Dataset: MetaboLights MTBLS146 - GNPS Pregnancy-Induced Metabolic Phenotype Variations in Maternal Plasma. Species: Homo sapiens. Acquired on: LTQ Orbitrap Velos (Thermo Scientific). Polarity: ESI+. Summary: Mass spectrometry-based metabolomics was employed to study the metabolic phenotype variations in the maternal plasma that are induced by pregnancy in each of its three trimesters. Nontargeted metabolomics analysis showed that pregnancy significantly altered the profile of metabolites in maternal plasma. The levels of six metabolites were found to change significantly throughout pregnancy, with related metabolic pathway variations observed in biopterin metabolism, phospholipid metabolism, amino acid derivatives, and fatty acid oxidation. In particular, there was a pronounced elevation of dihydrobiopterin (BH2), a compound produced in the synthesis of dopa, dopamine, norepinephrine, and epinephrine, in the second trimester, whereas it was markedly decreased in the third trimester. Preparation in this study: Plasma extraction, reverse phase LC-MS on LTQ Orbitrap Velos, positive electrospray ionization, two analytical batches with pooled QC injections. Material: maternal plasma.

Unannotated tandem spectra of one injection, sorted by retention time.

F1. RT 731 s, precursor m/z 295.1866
183.0838 23
218.9255 4
232.8904 100
233.8673 8
245.2692 5
252.2241 8
253.2292 4
263.2865 17
264.1623 4
265.1059 11
267.2475 6
277.2778 28
280.2511 4

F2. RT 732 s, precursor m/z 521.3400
185.1323 7
503.5433 100
504.1863 3

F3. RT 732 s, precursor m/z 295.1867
183.0857 18
219.0708 3
232.9301 100
233.9298 6
238.2177 8
245.2735 5
250.2924 4
251.1214 10
252.2173 4
253.2981 6
259.1876 3
262.2732 5
263.2637 21
264.3227 8
265.1666 10
266.2843 5
267.3325 8
277.2612 31
278.3428 4
280.1938 4

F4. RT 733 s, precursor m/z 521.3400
502.7342 100
503.5771 49

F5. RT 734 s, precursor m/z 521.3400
185.1316 6
503.5737 100

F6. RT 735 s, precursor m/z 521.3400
185.1305 3
502.5287 100
503.2003 80

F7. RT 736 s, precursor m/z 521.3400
502.6510 100
503.5083 38

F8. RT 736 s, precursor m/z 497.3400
184.2141 100
185.0525 8
478.3597 53
479.3266 35

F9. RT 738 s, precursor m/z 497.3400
185.1738 3
478.6512 100
479.5251 56

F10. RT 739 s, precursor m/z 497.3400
185.1330 3
478.6953 100

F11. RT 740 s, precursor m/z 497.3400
184.2231 57
478.6554 100
479.3991 25

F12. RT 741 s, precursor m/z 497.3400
184.0513 25
478.5728 100
479.3535 26

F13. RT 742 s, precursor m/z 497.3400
184.1170 100
185.0899 8
479.4284 96

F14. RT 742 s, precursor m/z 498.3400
184.1010 34
185.0764 13
186.0809 4
479.4330 100
480.3706 61

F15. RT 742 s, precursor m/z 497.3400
184.0646 45
185.0691 4
478.4113 100
479.3542 59

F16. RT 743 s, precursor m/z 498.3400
184.0528 41
185.0311 15
186.0322 7
479.3629 100
480.3427 87

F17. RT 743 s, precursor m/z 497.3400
184.0859 54
185.0744 7
478.4268 100
479.3886 83

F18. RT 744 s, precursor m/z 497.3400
184.0906 32
478.4728 100
479.4124 41

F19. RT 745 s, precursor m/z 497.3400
184.0854 52
185.0894 9
478.4109 93
479.4022 100

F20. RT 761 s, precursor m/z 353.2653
176.0885 13
189.1429 11
195.0712 14
215.1898 11
216.1732 15
217.2690 11
225.2242 13
230.2313 15
233.1998 11
243.2234 14
255.2968 15
262.2769 29
267.3210 17
268.2435 11
269.1429 18
279.2731 41
282.3178 12
285.3565 11
292.2327 11
293.0451 94
296.3112 38
304.1720 13
305.2283 11
307.2817 78
308.3352 42
309.2218 79
310.2747 73
315.2962 15
320.3824 60
321.2350 79
323.2119 100
325.1933 84
336.3026 63
337.0334 14
351.3473 16

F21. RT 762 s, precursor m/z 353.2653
175.2179 12
179.0693 8
179.9912 7
184.0175 10
207.1592 9
212.2648 8
225.8197 16
227.2360 10
228.2848 7
255.2532 8
257.2387 7
268.2708 17
280.1299 12
282.2463 10
283.2294 7
291.0410 9
293.1102 73
294.2593 10
295.3347 21
296.3371 14
297.3168 29
307.3554 17
308.3366 56
309.1989 47
311.2253 22
316.1859 8
319.8260 16
322.3299 25
323.1410 47
324.3362 26
325.0767 100
335.2934 31
337.4196 8
339.2226 10
340.9766 6
351.3971 9

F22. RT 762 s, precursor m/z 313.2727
123.1508 62
135.1564 6
137.1669 37
145.1299 4
159.1619 5
165.1673 14
173.2116 8
179.1941 5
187.1747 7
201.2387 5
221.2526 23
239.2999 100
269.2919 8
270.2401 5
281.3289 27

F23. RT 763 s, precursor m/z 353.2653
114.1197 11
172.1950 12
176.0934 17
191.2179 12
215.2302 12
225.2388 24
227.1134 13
230.2471 11
240.2342 36
241.2798 13
246.1109 10
250.2257 10
263.1396 11
266.2307 17
267.2343 13
269.1723 17
281.2680 31
289.2970 11
293.0841 91
294.1512 19
296.2500 16
297.3436 40
305.1588 10
307.3004 47
308.3531 60
309.3636 100
311.2686 17
317.2269 14
321.3504 81
323.4004 85
325.2328 99
332.4063 15
337.3076 19
338.1577 19
341.1491 24
343.8635 9

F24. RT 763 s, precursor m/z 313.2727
103.1174 5
109.1343 35
111.1131 8
123.1386 26
125.1349 6
137.1715 16
139.1294 4
151.1529 9
165.2065 6
173.1907 3
187.1841 4
201.2568 3
221.2554 10
239.2647 42
257.3140 100
257.9677 3
281.3462 14

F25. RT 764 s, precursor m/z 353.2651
157.1843 8
184.1559 23
228.1858 11
232.9236 7
238.1796 8
240.1742 10
241.1661 14
243.1859 17
265.2574 16
266.2222 19
267.3015 9
280.1828 9
291.2108 18
293.1914 100
298.0775 9
299.3737 9
307.2395 49
308.3141 57
309.2669 69
310.3302 39
311.3351 53
315.2104 8
321.3152 56
323.2093 67
324.1343 26
325.2087 87
326.2265 17
338.7279 16
344.3747 25
349.3506 9
351.3307 19

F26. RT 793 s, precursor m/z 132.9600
87.0551 10
88.1079 5
88.9471 100
90.0374 4
101.0134 96
105.1428 7

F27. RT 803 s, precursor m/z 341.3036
109.1173 24
111.1270 16
123.1206 23
125.1004 3
137.1327 13
151.1494 7
165.1853 4
187.1378 4
215.2383 4
229.2072 4
249.2921 9
267.3245 26
277.2504 4
285.3531 100
295.2291 3
309.2824 12
323.3177 6

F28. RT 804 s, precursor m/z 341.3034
109.1421 26
123.1221 21
137.1221 13
151.1504 7
173.1718 3
179.2134 3
187.1757 3
193.1324 4
201.1600 5
215.2104 3
267.3270 25
277.3459 3
285.3504 100
309.3290 9
323.3792 4

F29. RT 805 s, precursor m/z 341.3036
103.1341 3
109.1227 23
111.1206 17
123.0904 20
125.1438 4
137.1310 13
151.1075 7
165.1489 4
187.0754 3
201.1483 4
215.2186 5
249.2886 9
265.2735 3
267.3164 24
285.3207 100
309.3212 9
323.3300 4

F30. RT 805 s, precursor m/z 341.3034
103.0916 3
109.1508 25
111.1182 16
123.1204 22
135.1359 3
137.1507 14
151.1622 8
165.2088 4
173.1593 4
179.1773 4
187.1072 3
193.2206 4
201.2231 4
215.1748 4
249.3149 10
267.3277 25
285.3385 100
309.3087 9
323.3672 4
